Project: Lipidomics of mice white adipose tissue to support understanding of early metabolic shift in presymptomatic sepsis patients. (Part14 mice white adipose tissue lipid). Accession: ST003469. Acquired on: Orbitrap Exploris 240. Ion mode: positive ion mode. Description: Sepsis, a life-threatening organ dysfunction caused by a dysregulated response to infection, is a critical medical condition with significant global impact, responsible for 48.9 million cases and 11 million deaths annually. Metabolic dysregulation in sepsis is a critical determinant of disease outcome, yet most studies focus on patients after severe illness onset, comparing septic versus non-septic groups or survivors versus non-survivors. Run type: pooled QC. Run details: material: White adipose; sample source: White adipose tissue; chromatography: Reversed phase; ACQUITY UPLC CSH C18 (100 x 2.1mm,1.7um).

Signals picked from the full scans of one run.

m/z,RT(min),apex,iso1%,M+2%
967.227,14.18,4.1e7,91,53
966.226,14.18,3.9e7,-,-
816.300,14.18,1.3e7,-,-
817.301,14.18,1.1e7,66,41
706.598,14.18,9.1e6,56,-
1294.365,14.20,1.1e9,124,-
1350.427,14.20,9.5e7,118,-
202.078,14.20,2.2e7,11,-
1336.403,14.20,1.3e7,113,-
1295.568,14.20,9.5e6,102,64
1315.294,14.20,9.1e6,110,-
1295.204,14.20,7.4e6,105,73
1322.397,14.21,1.5e7,121,-
1296.525,14.21,7.2e6,-,-
815.700,14.23,2.2e7,60,15
638.572,14.24,7.7e6,35,-
694.599,14.25,2.0e7,49,10
699.554,14.25,8.5e6,52,-
619.527,14.26,1.9e7,40,10
614.572,14.26,1.5e7,43,9
1216.065,14.26,9.9e6,81,37
579.535,14.26,7.9e6,39,7
1266.260,14.27,1.8e7,-,-
1270.258,14.27,1.2e7,57,-
746.629,14.28,8.0e6,52,18
1056.275,14.29,2.9e7,101,97
1121.240,14.29,7.8e6,-,-
1114.355,14.30,5.2e8,106,102
1170.417,14.30,3.2e7,107,103
1142.384,14.30,7.5e6,114,103
1130.295,14.32,2.2e7,110,-
1187.358,14.32,7.7e6,106,81
648.629,14.38,9.9e6,47,12
934.345,14.41,3.2e7,88,71
1267.261,14.42,2.1e7,109,79
1207.294,14.42,1.2e7,107,76
1206.293,14.42,9.4e6,-,-
1382.290,14.42,7.4e6,128,-
1056.275,14.44,1.5e7,101,104
1368.384,14.45,7.6e8,130,-
1424.446,14.45,7.4e7,137,-
1071.329,14.45,3.9e7,96,63
1070.328,14.45,3.4e7,-,-
1396.411,14.45,1.3e7,119,-
1410.422,14.45,1.0e7,119,-
1391.311,14.45,9.2e6,82,56
202.078,14.46,1.0e7,9,-
906.260,14.55,2.3e7,-,-
907.260,14.55,2.1e7,83,47
1323.323,14.57,1.1e7,100,73
1322.323,14.57,8.4e6,-,-
890.319,14.58,1.0e7,-,-
891.320,14.58,9.8e6,68,50
1188.374,14.59,3.9e8,112,-
1244.436,14.59,3.2e7,116,-
202.078,14.59,1.1e7,8,-
1206.304,14.62,1.9e7,92,75
1262.370,14.62,8.3e6,90,88
1204.314,14.63,1.1e7,120,-
1442.403,14.67,3.9e8,135,-
1498.465,14.67,1.0e7,115,-
1145.348,14.74,3.0e7,99,67
1144.347,14.74,2.6e7,-,-
1008.364,14.76,2.5e7,93,85
647.559,14.77,1.1e7,46,11
642.603,14.77,9.7e6,45,11
1207.293,14.82,1.0e7,101,69
1262.393,14.84,2.2e8,123,-
1318.455,14.84,2.1e7,126,-
1325.322,14.85,7.8e6,-,-
1458.232,14.85,7.6e6,138,-
980.278,14.89,1.3e7,94,90
699.596,14.94,1.9e7,48,14
772.685,14.94,1.9e7,51,15
1308.216,14.94,1.4e7,123,-
721.578,14.94,1.0e7,47,14
1218.366,14.99,1.6e7,118,-
1082.383,15.04,1.7e7,103,90
1336.412,15.07,1.4e8,126,-
1392.474,15.07,1.7e7,123,-
1055.298,15.17,9.8e6,94,59
1054.297,15.17,9.1e6,-,-
1292.385,15.21,7.6e6,127,-
1410.431,15.28,8.6e7,133,-
1467.494,15.28,1.8e7,109,90
1466.493,15.28,1.2e7,-,-
1156.402,15.29,1.3e7,111,107
1484.449,15.47,4.2e7,141,-
1230.420,15.52,7.5e6,118,-
915.265,15.58,1.1e7,175,-
894.755,15.62,1.3e7,62,22
952.275,15.72,1.3e7,184,-
844.739,15.81,1.2e7,62,18
875.710,15.84,1.2e7,60,19
926.816,15.84,8.1e6,60,24
870.755,15.85,3.4e7,61,22
989.284,15.87,1.3e7,185,-
896.770,15.89,7.7e7,63,23
901.726,15.89,2.0e7,62,21
952.833,15.89,1.8e7,60,24
938.818,15.89,1.2e7,66,23
917.700,15.89,1.0e7,66,27
924.801,15.89,7.6e6,65,-
700.628,15.90,9.5e6,43,15
1026.794,15.99,1.9e7,144,-
1026.294,15.99,9.5e6,-,-
820.739,16.09,7.6e6,52,17
851.710,16.10,1.1e7,60,18
902.816,16.10,9.5e6,60,20
846.754,16.12,3.6e7,61,21
877.726,16.14,1.8e7,58,21
893.700,16.14,7.8e6,63,27
872.770,16.15,1.3e8,60,20
914.817,16.15,1.5e7,60,21
898.786,16.16,1.6e8,63,27
928.832,16.16,2.9e7,63,22
940.833,16.16,1.7e7,64,25
954.848,16.17,3.3e7,67,25
903.741,16.17,2.1e7,65,21
926.817,16.17,1.4e7,67,-
919.715,16.17,9.3e6,68,25
829.798,16.36,1.8e7,56,17
848.770,16.41,3.8e7,61,20
904.832,16.41,1.2e7,55,19
874.786,16.42,1.2e8,60,21
930.848,16.42,2.9e7,67,22
879.741,16.42,1.7e7,57,17
916.833,16.42,1.3e7,68,23
900.801,16.43,9.7e7,63,27
956.864,16.43,2.4e7,64,26
905.757,16.43,1.4e7,61,20
942.849,16.43,1.1e7,67,29
928.832,16.43,8.0e6,58,-
876.801,16.67,1.9e7,62,24
850.786,16.67,9.2e6,62,21
932.864,16.67,8.1e6,58,22
902.817,16.69,1.6e7,65,31
736.543,18.47,1.1e7,49,12
